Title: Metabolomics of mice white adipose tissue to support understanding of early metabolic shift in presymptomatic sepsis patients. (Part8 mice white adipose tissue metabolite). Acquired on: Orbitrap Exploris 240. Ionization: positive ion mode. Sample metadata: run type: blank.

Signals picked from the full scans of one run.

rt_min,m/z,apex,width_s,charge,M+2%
10.92,158.118,6.6e4,7,-,-
10.92,702.537,6.5e4,8,-,-
10.92,153.127,6.3e4,6,-,-
10.93,628.463,2.0e5,6,-,-
10.93,441.330,1.5e5,5,-,-
10.93,332.860,1.1e5,107,-,-
10.93,580.416,1.0e5,11,-,-
10.93,565.855,9.1e4,9,-,-
10.93,804.490,6.1e4,9,-,-
10.94,558.403,9.7e4,13,-,-
10.94,536.390,8.8e4,9,-,-
10.95,540.447,4.2e5,5,1,-
10.95,620.404,2.9e5,5,-,-
10.95,820.599,1.2e5,5,-,-
10.95,421.340,1.1e5,3,-,-
10.95,481.817,8.9e4,5,-,-
10.95,267.231,8.1e4,37,-,-
10.95,285.298,8.0e4,15,-,-
10.95,213.160,7.5e4,29,-,-
10.95,193.143,7.5e4,4,-,-
10.95,131.070,7.5e4,9,-,-
10.95,230.183,6.9e4,13,-,-
10.96,461.363,1.2e5,18,-,-
10.96,420.319,1.0e5,269,-,-
10.96,600.698,8.5e4,47,-,-
10.96,207.159,7.3e4,14,-,-
10.96,291.195,7.1e4,13,-,-
10.96,88.039,6.8e4,7,-,-
10.96,245.051,5.8e4,5,-,-
10.97,776.573,1.8e5,5,1,-
10.97,365.303,9.5e4,19,-,-
10.97,111.080,9.2e4,38,-,-
10.97,397.304,8.8e4,3,-,-
10.97,97.101,7.7e4,13,-,-
10.97,649.303,7.6e4,5,-,-
10.97,347.125,6.1e4,9,-,-
10.98,468.290,1.5e5,4,-,-
10.98,272.258,1.0e5,20,-,-
10.98,585.440,8.3e4,3,-,-
10.98,536.891,6.3e4,4,-,-
11.00,614.484,1.1e5,19,-,-
11.00,253.143,8.4e4,22,-,-
11.00,282.204,7.2e4,9,-,-
11.00,125.032,7.1e4,18,-,-
11.01,732.547,3.1e5,5,1,-
11.01,514.377,1.2e5,13,-,-
11.01,492.364,1.1e5,8,-,-
11.01,109.065,7.9e4,27,-,-
11.01,230.890,6.3e4,5,-,-
11.02,540.411,2.2e5,6,-,-
11.02,113.096,7.6e4,9,-,-
11.02,172.170,6.9e4,20,-,-
11.02,177.956,6.5e4,6,-,-
11.02,213.185,6.3e4,5,-,-
11.02,265.253,6.2e4,4,-,-
11.03,255.232,4.2e5,6,-,-
11.03,688.521,4.2e5,5,1,-
11.03,691.351,1.4e5,62,-,-
11.03,88.022,7.0e4,11,-,-
11.03,70.073,6.9e4,3,-,-
11.04,584.473,2.1e5,6,-,-
11.04,237.221,2.0e5,5,-,-
11.04,470.351,1.2e5,12,-,-
11.04,664.427,1.2e5,5,-,-
11.04,242.248,9.9e4,3,-,-
11.04,277.214,6.4e4,3,-,-
11.04,106.086,6.0e4,7,-,-
11.05,115.039,1.4e5,124,-,-
11.05,313.310,1.0e5,5,-,-
11.05,85.101,8.8e4,57,-,-
11.05,121.101,8.7e4,50,-,-
11.05,248.258,8.4e4,3,-,-
11.05,187.133,6.6e4,25,-,-
11.06,485.306,3.8e5,5,1,-
11.06,952.577,2.2e5,6,1,-
11.06,481.817,7.4e4,7,-,-
11.06,249.206,7.0e4,9,-,-
11.07,496.385,1.7e5,7,-,-
11.07,206.988,6.3e4,10,-,-
11.07,359.243,6.3e4,6,-,-
11.08,496.340,8.1e4,3,-,-
11.08,103.050,7.6e4,34,-,-
11.09,908.552,3.7e5,6,1,-
11.09,286.274,1.0e5,9,-,-
11.09,287.149,8.0e4,11,-,-
11.09,131.070,6.6e4,11,-,-
11.09,183.174,6.0e4,4,-,-
11.09,156.102,6.0e4,7,-,-
11.11,429.240,1.8e5,11,-,-
11.11,463.293,1.5e5,5,2,-
11.11,452.358,1.3e5,5,-,-
11.11,628.500,1.1e5,4,-,-
11.11,127.075,7.7e4,14,-,-
11.11,469.329,6.2e4,5,-,-
11.12,672.490,1.6e5,5,-,-
11.12,708.456,1.5e5,4,-,-
11.12,144.983,8.1e4,29,-,-
11.13,358.368,1.8e5,5,-,-
11.13,312.362,1.8e5,10,-,-
11.13,422.327,1.0e5,7,-,-
11.13,535.335,9.7e4,26,-,-
11.13,246.862,8.1e4,29,-,-
11.13,190.988,6.3e4,5,-,-
11.14,864.526,3.9e5,6,1,18
11.14,255.158,8.2e4,20,-,-
11.15,609.380,9.7e4,27,-,-
11.15,98.079,8.9e4,28,-,-
11.15,113.132,8.3e4,10,-,-
11.15,139.075,7.7e4,21,-,-
11.15,113.096,6.9e4,5,-,-
11.15,70.073,6.9e4,5,-,-
11.16,71.086,2.6e5,18,-,-
11.16,628.463,1.8e5,6,1,-
11.16,649.303,8.1e4,30,-,-
11.16,193.143,7.9e4,25,-,-
11.16,119.086,7.3e4,7,-,-
11.17,619.527,9.4e4,146,-,-
11.17,167.034,9.1e4,9,-,-
11.17,495.224,7.5e4,46,-,-
11.17,135.102,6.4e4,9,-,-
11.17,132.102,6.1e4,9,-,-
11.18,292.285,3.6e5,5,-,-
11.18,297.241,2.0e5,6,-,-
11.18,521.828,8.5e4,7,-,-
11.18,243.195,7.6e4,17,-,-
11.18,446.802,6.5e4,11,-,-
11.18,127.112,6.2e4,3,-,-
11.19,584.437,2.2e5,7,-,-
11.19,675.261,1.3e5,7,-,-
11.19,422.311,6.7e4,4,-,-
11.20,659.288,3.0e5,6,-,-
11.20,637.305,2.6e5,5,1,-
11.20,407.337,1.2e5,4,-,-
11.20,269.211,7.8e4,34,-,-
11.20,246.178,6.4e4,33,-,-
11.20,668.347,6.4e4,3,-,-
11.20,253.143,6.3e4,13,-,-
11.21,512.316,1.1e5,4,-,-
11.21,472.780,8.6e4,22,-,-
11.21,306.300,6.9e4,7,-,-
11.21,168.102,6.3e4,6,-,-
11.22,776.473,4.2e5,6,1,-
11.22,513.322,1.3e5,43,-,-
11.22,249.206,8.6e4,23,-,-
11.22,760.464,7.0e4,16,-,-
11.22,263.237,6.4e4,9,-,-
11.22,215.126,6.0e4,7,-,-
11.22,268.227,6.0e4,6,-,-
11.24,492.364,9.1e4,5,-,-
11.24,541.414,6.6e4,3,-,-
11.25,267.268,7.7e4,24,-,-
11.25,507.793,7.3e4,14,-,-
11.26,732.446,4.0e5,5,1,-
11.26,267.231,9.5e4,19,-,-
11.26,315.134,7.0e4,10,-,-
11.26,369.384,5.9e4,7,-,-
11.27,269.248,3.4e5,7,1,-
11.27,309.240,1.1e5,7,-,-
11.27,470.351,1.1e5,6,-,-
11.27,411.319,8.7e4,3,-,-
11.27,183.138,8.5e4,134,-,-
11.27,347.125,8.2e4,11,-,-
11.28,296.899,9.0e4,54,-,-
11.28,257.248,7.9e4,11,-,-
11.28,679.341,7.5e4,47,-,-
11.28,517.779,7.3e4,5,-,-
11.28,452.395,6.0e4,7,-,-
11.29,556.342,1.6e5,5,-,-
11.29,315.253,1.1e5,5,-,-
11.29,557.348,1.0e5,34,-,-
11.29,109.065,7.8e4,6,-,-
11.29,285.298,7.1e4,24,-,-
11.29,213.185,6.7e4,7,-,-
11.30,688.421,3.4e5,5,1,-
11.30,448.336,1.3e5,8,-,-
11.30,327.078,9.0e4,57,-,-
11.30,277.180,8.9e4,45,-,-
11.30,153.127,7.7e4,3,-,-
11.30,177.956,6.0e4,7,-,-
11.31,280.263,2.0e5,5,-,-
11.31,237.221,9.0e4,6,-,-
11.31,313.310,6.1e4,7,-,-
11.32,281.912,8.8e4,73,-,-
11.32,70.073,7.3e4,5,-,-
11.33,644.394,2.4e5,6,1,-
11.33,600.368,2.1e5,5,1,-
11.33,127.075,7.1e4,20,-,-
11.33,89.964,6.5e4,16,-,-
11.35,349.237,1.6e5,5,-,-
11.35,426.324,1.5e5,7,-,-
11.35,452.358,9.5e4,4,-,-
11.35,150.112,6.5e4,5,-,-
11.36,439.380,8.1e4,15,-,-
11.36,113.096,7.8e4,22,-,-
11.36,185.154,7.4e4,5,-,-
11.36,97.101,7.0e4,9,-,-
11.37,700.264,1.1e5,82,-,-
11.37,119.085,7.5e4,16,-,-
11.37,311.257,7.0e4,6,-,-
11.37,142.086,6.4e4,6,-,-
